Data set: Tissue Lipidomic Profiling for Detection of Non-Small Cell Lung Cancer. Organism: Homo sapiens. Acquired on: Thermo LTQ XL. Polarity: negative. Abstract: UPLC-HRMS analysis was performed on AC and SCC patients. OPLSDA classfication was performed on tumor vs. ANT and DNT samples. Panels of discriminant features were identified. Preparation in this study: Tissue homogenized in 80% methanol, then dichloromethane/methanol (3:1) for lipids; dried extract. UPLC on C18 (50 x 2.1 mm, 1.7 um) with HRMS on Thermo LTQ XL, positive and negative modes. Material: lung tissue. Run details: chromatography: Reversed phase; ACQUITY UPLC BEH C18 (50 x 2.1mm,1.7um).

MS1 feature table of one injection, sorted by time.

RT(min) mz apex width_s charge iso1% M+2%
0.88 552.2736 1.4e5 8 - - -
0.88 574.3207 1.2e5 18 - - -
0.88 504.3097 1.2e5 8 - - -
0.88 249.1494 1.1e5 11 - - -
0.88 632.3188 1.1e5 8 - - -
0.88 303.2331 1.1e5 12 - - -
0.88 425.0811 1.0e5 44 - - -
0.88 173.0813 7.5e4 43 - - -
0.88 144.0267 6.8e4 16 - - -
0.88 226.9655 6.3e4 10 - - -
0.90 557.2887 4.3e5 10 1 30 -
0.90 533.2891 2.3e5 10 1 36 -
0.90 130.9824 1.8e5 17 - - -
0.90 158.9744 1.6e5 18 - - -
0.90 465.2861 1.3e5 5 - - -
0.90 450.2629 1.3e5 10 - - -
0.90 506.3513 9.2e4 10 - - -
0.90 433.2362 6.7e4 6 - - -
0.90 210.0303 6.4e4 8 - - -
0.90 156.0304 5.9e4 16 - - -
0.92 477.2465 3.7e5 10 1 22 -
0.92 488.3404 2.5e5 11 1 22 -
0.92 396.2926 1.6e5 10 - - -
0.92 191.1070 1.6e5 55 - - -
0.92 466.1240 1.2e5 19 - - -
0.92 647.3217 1.2e5 5 - - -
0.92 801.4049 1.0e5 8 - - -
0.92 297.0692 9.6e4 31 - - -
0.92 526.3147 9.6e4 10 - - -
0.92 486.2959 9.4e4 8 - - -
0.92 162.8380 8.8e4 10 - - -
0.92 156.9982 7.6e4 8 - - -
0.92 155.8731 6.5e4 19 - - -
0.92 323.2594 6.4e4 10 - - -
0.92 463.3433 6.3e4 22 - - -
0.92 141.0446 5.6e4 17 - - -
0.92 140.0341 5.4e4 14 - - -
0.92 251.0573 5.1e4 17 - - -
0.94 299.2592 3.6e5 17 1 27 -
0.94 785.4102 3.4e5 10 1 50 -
0.94 362.2373 3.3e5 10 - - -
0.94 337.2057 3.2e5 10 - - -
0.94 197.9625 2.9e5 20 - - -
0.94 778.9435 2.9e5 8 - - -
0.94 170.8323 1.6e5 16 - - -
0.94 160.8410 1.1e5 14 - - -
0.94 293.2123 9.6e4 17 - - -
0.94 630.9488 8.6e4 7 - - -
0.94 504.2734 7.3e4 8 - - -
0.94 201.0774 6.8e4 28 - - -
0.97 300.2004 2.7e5 10 - - -
0.97 590.3472 2.0e5 9 - - -
0.97 559.3047 1.5e5 11 - - -
0.97 676.9540 1.3e5 7 - - -
0.97 168.8353 1.3e5 16 - - -
0.97 388.2531 1.2e5 11 - - -
0.97 400.3435 1.1e5 9 - - -
0.97 173.0296 8.6e4 19 - - -
0.97 577.2761 6.7e4 7 - - -
1.01 444.3334 5.4e5 10 1 27 -
1.01 283.1102 2.4e5 8 - - -
1.01 502.2954 2.3e5 9 1 41 -
1.01 144.1018 1.9e5 11 - - -
1.01 269.2123 1.2e5 11 - - -
1.01 188.0920 1.1e5 11 - - -
1.01 535.3045 8.6e4 12 - - -
1.01 616.3207 8.6e4 8 - - -
1.01 365.2698 6.9e4 12 - - -
1.01 378.2416 5.9e4 9 - - -
1.01 138.0285 5.0e4 32 - - -
1.04 281.2485 4.0e5 12 1 28 -
1.04 470.3490 3.0e5 9 1 28 -
1.04 462.2954 1.5e5 7 - - -
1.04 426.1257 1.2e5 23 - - -
1.04 616.3629 8.9e4 12 - - -
1.04 425.2583 7.3e4 9 - - -
1.04 348.3023 6.9e4 8 - - -
1.04 221.0574 5.6e4 20 - - -
1.07 391.2258 4.4e5 9 1 22 -
1.07 488.3597 2.0e5 9 1 39 -
1.07 664.3259 1.8e5 7 1 34 -
1.07 653.4060 1.6e5 5 - - -
1.07 585.3055 1.5e5 9 1 50 -
1.07 654.3108 1.4e5 10 - - -
1.07 266.0881 1.4e5 27 - - -
1.07 423.2520 1.2e5 12 - - -
1.07 557.3236 9.9e4 5 - - -
1.07 409.2363 9.4e4 9 - - -
1.07 435.2521 9.2e4 16 - - -
1.07 496.3649 8.4e4 5 - - -
1.07 123.0551 6.8e4 21 - - -
1.07 544.3076 6.1e4 14 - - -
1.09 608.3187 4.9e5 9 1 35 -
1.09 584.3576 4.4e5 9 1 30 -
1.09 1035.6645 4.3e5 8 1 67 25
1.09 506.3256 1.1e5 13 - - -
1.09 307.2645 8.3e4 6 - - -
1.09 135.0836 6.6e4 8 - - -
1.09 380.0864 5.9e4 30 - - -
1.11 947.6118 4.3e5 8 1 49 -
1.11 109.0394 3.9e5 50 - - -
1.11 134.0347 3.6e5 19 - - -
1.11 321.2106 3.2e5 10 - - -
1.11 148.0505 2.8e5 260 - - -
1.11 417.2412 2.7e5 10 - - -
1.11 701.4281 2.0e5 10 1 53 -
1.11 634.3584 2.0e5 8 - - -
1.11 460.2837 1.8e5 12 - - -
1.11 449.2678 1.4e5 8 - - -
1.11 624.2931 1.4e5 7 - - -
1.11 691.3997 1.2e5 10 - - -
1.11 1061.6806 1.1e5 8 - - -
1.11 170.0714 1.0e5 47 - - -
1.11 742.9458 9.3e4 6 - - -
1.11 232.9879 8.6e4 54 - - -
1.11 696.9401 6.8e4 6 - - -
1.11 488.3111 6.4e4 5 - - -
1.11 331.0662 6.4e4 20 - - -
1.11 173.0711 5.7e4 16 - - -
1.11 131.0701 5.2e4 27 - - -
1.11 240.9265 5.2e4 25 - - -
1.13 794.3953 3.9e5 12 1 44 -
1.13 556.3040 1.8e5 8 - - -
1.13 120.0190 1.6e5 244 - - -
1.13 497.2885 1.1e5 10 - - -
1.13 648.9144 6.0e4 35 - - -
1.13 187.0503 5.8e4 23 - - -
1.13 230.0568 5.4e4 16 - - -
1.16 506.2888 2.1e5 11 1 38 -
1.16 216.0127 1.8e5 263 - - -
1.16 973.6270 1.5e5 8 1 49 -
1.16 905.5657 9.2e4 7 - - -
1.16 700.9090 6.6e4 26 - - -
1.16 210.8833 5.8e4 14 - - -
1.20 820.4109 2.1e5 11 - - -
1.20 592.3624 1.5e5 11 - - -
1.20 407.2569 1.2e5 9 - - -
1.20 116.9272 5.0e4 12 - - -
1.23 792.9425 4.0e5 10 - - -
1.23 142.0399 4.0e5 215 - - -
1.23 746.9371 2.5e5 7 - - -
1.23 546.2820 1.4e5 17 - - -
1.23 375.2306 1.0e5 8 - - -
1.23 260.9832 9.0e4 53 - - -
1.23 202.0614 8.7e4 14 - - -
1.23 1094.6548 7.2e4 6 - - -
1.23 505.3132 6.5e4 6 - - -
1.23 185.0819 5.4e4 11 - - -
1.27 554.3464 5.0e5 12 1 35 -
1.27 133.0129 3.7e5 18 - - -
1.27 409.2727 2.7e5 10 - - -
1.27 550.3516 1.1e5 12 - - -
1.27 325.0948 1.1e5 19 - - -
1.27 289.0727 8.5e4 37 - - -
1.27 124.0391 6.6e4 49 - - -
1.27 180.8585 6.2e4 8 - - -
1.27 360.7150 6.0e4 17 - - -
1.27 252.0523 5.4e4 21 - - -
1.27 163.0027 5.2e4 36 - - -
1.29 173.0082 5.2e5 14 - - -
1.29 390.2685 4.4e5 8 1 35 -
1.29 290.0689 3.2e5 35 - - -
1.29 163.9072 2.9e5 20 - - -
1.29 323.0791 2.4e5 12 - - -
1.29 255.8437 1.8e5 16 - - -
1.29 325.0776 1.5e5 16 - - -
1.29 318.7374 1.2e5 16 - - -
1.29 135.0552 1.1e5 57 - - -
1.29 1124.6283 8.7e4 6 - - -
1.29 312.2546 7.0e4 8 - - -
1.29 233.0465 7.0e4 45 - - -
1.29 550.3154 6.1e4 8 - - -
1.29 167.9024 6.0e4 12 - - -
1.29 732.3840 5.8e4 12 - - -
1.31 316.7392 3.2e5 16 - - -
1.31 129.0180 2.1e5 32 - - -
1.31 667.3083 2.0e5 10 - - -
1.31 504.3101 1.5e5 12 - - -
1.31 504.2710 1.2e5 12 - - -
1.31 299.9191 1.2e5 20 - - -
1.31 260.0580 1.1e5 44 - - -
1.31 403.2621 7.7e4 8 - - -
1.31 505.2769 7.2e4 10 - - -
1.31 1036.6115 5.8e4 8 - - -
1.31 190.0249 5.5e4 18 - - -
1.31 322.0830 4.8e4 10 - - -
1.33 165.9051 1.9e5 19 - - -
1.33 804.4158 1.9e5 12 1 38 -
1.33 853.4210 1.7e5 9 - - -
1.33 944.9288 1.6e5 10 - - -
1.33 583.2563 9.1e4 13 - - -
1.33 293.0686 8.0e4 12 - - -
1.33 395.2569 6.6e4 14 - - -
1.33 362.7146 5.9e4 14 - - -
1.33 123.0551 5.8e4 11 - - -
1.33 202.0252 5.5e4 12 - - -
1.33 151.0389 4.9e4 13 - - -
1.36 283.2642 5.4e5 13 - - -
1.36 472.3646 3.9e5 12 1 31 -
1.36 469.0214 2.6e5 18 - - -
